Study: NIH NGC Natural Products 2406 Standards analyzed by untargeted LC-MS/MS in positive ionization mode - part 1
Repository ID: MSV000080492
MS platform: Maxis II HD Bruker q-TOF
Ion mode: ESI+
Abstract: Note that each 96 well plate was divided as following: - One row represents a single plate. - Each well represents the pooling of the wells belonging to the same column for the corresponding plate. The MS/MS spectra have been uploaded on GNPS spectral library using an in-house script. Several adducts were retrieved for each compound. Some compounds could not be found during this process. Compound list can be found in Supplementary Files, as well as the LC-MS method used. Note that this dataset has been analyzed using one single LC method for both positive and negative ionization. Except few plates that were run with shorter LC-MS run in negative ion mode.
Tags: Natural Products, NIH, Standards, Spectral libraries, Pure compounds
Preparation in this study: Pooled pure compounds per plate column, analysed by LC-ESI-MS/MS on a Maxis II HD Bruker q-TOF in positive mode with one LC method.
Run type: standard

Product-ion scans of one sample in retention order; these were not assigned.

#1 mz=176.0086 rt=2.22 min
tall (40-100%): 95.0084,104.0142 | medium (10-40%): 76.9966,86.0055,95.9994,116.0055,125.0124 | short (0-10%): 77.9858,80.0791,86.9847,88.0003,97.0012,98.0180,106.9993,110.9838,113.0170,116.9967,117.9998,119.0452,144.0375,146.0055

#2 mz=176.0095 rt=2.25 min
tall (40-100%): 95.0081,116.0048 | medium (10-40%): 86.0040,95.9995,104.0131,125.0105 | short (0-10%): 86.9964,113.0192,116.1518,119.9184,125.0397,146.0074,147.0025,156.9858

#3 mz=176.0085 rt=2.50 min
tall (40-100%): 95.0086,104.0139 | medium (10-40%): 86.0043,86.9913,116.0025 | short (0-10%): 76.9981,95.0792,96.9999,99.0054,101.8503,102.9603,104.9902,107.0001,117.0050,118.9908,120.9588,125.0109,137.0007,138.9774,146.0028

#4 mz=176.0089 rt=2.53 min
tall (40-100%): 95.0092,104.0140 | medium (10-40%): 86.0029,86.9922,116.0062 | short (0-10%): 70.9801,76.9978,77.9860,79.0189,85.9879,86.0463,95.0578,95.9995,96.0105,108.0091,109.9868,118.0036,119.0006,125.0109,137.9228,146.0054,156.9829

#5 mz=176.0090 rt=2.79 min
tall (40-100%): 86.0030,95.0088,104.0129,116.0061 | medium (10-40%): 76.9984,96.0030,125.0092 | short (0-10%): 74.9684,77.9906,85.9110,87.9902,101.0099,105.0094,106.9980,107.9935,116.1353,117.8904,126.9593,134.0451,135.9078,138.9742,146.0056

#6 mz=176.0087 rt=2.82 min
tall (40-100%): 86.0038,95.0096,104.0154 | medium (10-40%): 116.0047 | short (0-10%): 88.0028,94.9856,95.9988,99.0049,100.9989,101.0239,103.8817,109.9848,118.9973,125.0107,146.0071,147.0049

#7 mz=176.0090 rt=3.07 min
tall (40-100%): 95.0074,104.0135,116.0054 | medium (10-40%): 86.0049,86.9926,125.0118,146.0056 | short (0-10%): 76.9990,77.9816,78.9898,94.8994,95.0386,95.9980,96.9986,98.9829,105.0164,109.9884,117.9944,136.9472

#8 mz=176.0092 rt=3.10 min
tall (40-100%): 95.0087,104.0131 | medium (10-40%): 86.0015,95.9981,116.0065,125.0089 | short (0-10%): 76.9930,77.9838,86.9926,95.0786,97.0133,101.0670,106.9992,118.0037,118.9401

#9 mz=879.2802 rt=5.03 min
tall (40-100%): 471.1047 | medium (10-40%): 116.0520,172.1148,472.1095,473.1016 | short (0-10%): 128.1424,173.1179,286.0337,288.0321,471.0202

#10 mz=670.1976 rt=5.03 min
tall (40-100%): 466.1088 | medium (10-40%): 116.0512,172.1152,205.0056,464.1115,465.1185,467.1142,468.1003 | short (0-10%): 86.0943,115.0348,128.1415,157.0012,173.1179,184.0707,207.0056,219.0182,227.0360,247.0569,281.0416,402.1692,468.0539,469.0908

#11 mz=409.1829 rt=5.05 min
tall (40-100%): 116.0520,172.1154 | medium (10-40%): 204.0868 | short (0-10%): 71.9889,72.0793,89.0412,93.9768,115.9585,117.0570,118.0726,128.1454,129.1488,130.0698,132.0022,148.0208,173.1037,186.2186,201.0210,205.0882,206.0845,225.8418

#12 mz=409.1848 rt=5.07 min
tall (40-100%): 116.0521,172.1154,204.0858 | medium (10-40%): 128.1422 | short (0-10%): 89.0428,91.9638,109.0736,130.0673,148.0310,172.0724,173.1208,186.2265,205.0918,227.0697,270.3147

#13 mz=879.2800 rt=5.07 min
tall (40-100%): 172.1149,471.1052 | medium (10-40%): 116.0512,472.1072,473.1039 | short (0-10%): 128.1406,173.1195,286.0351

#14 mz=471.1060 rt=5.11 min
tall (40-100%): 172.1155,471.1033 | medium (10-40%): 116.0528 | short (0-10%): 116.0328,117.0518,126.9231,128.1425,170.8658,173.1148,179.1084,180.0401,180.1263,208.0668,283.1717,284.0205,286.0337,296.0283,395.1788,407.3891,430.1834

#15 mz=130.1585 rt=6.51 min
tall (40-100%): 130.1591 | medium (10-40%): 118.9663

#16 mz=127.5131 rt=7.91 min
tall (40-100%): 71.9280 | medium (10-40%): 69.9354,77.9866,99.9442,125.9572 | short (0-10%): 70.9402,72.9382,87.9243,89.9405,90.9490,102.9481,107.9502,108.9405,108.9594,112.9572,114.9621

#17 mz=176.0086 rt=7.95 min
tall (40-100%): 95.0084,104.0130 | medium (10-40%): 86.0037,116.0047,146.0042 | short (0-10%): 76.9980,77.9894,86.9932,88.0013,95.9986,97.0028,103.9870,106.9993,118.9534,125.0087

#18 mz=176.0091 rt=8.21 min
tall (40-100%): 95.0084,104.0143 | medium (10-40%): 86.9938,96.0003,116.0061,125.0100 | short (0-10%): 76.9993,86.0032,87.8697,87.9271,97.0047,106.9983,109.9876,117.0089,120.9609,146.0077

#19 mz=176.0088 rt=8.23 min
tall (40-100%): 95.0096,104.0145 | medium (10-40%): 86.0036,95.9993,116.0060,146.0073 | short (0-10%): 76.9955,77.9887,85.9716,86.1061,86.9906,95.1209,102.9529,107.0013,116.9970,118.0024,125.0119,130.0208,151.0072,154.9727

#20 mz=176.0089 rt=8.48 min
tall (40-100%): 95.0098,104.0142,116.0065 | medium (10-40%): 86.0010,95.9999,106.9989,116.9993,125.0093 | short (0-10%): 86.9945,88.0011,88.9037,95.9441,96.8565,100.9836,103.9856,107.9907,108.0166,113.0108,118.9880,137.0022,146.0089,163.9500
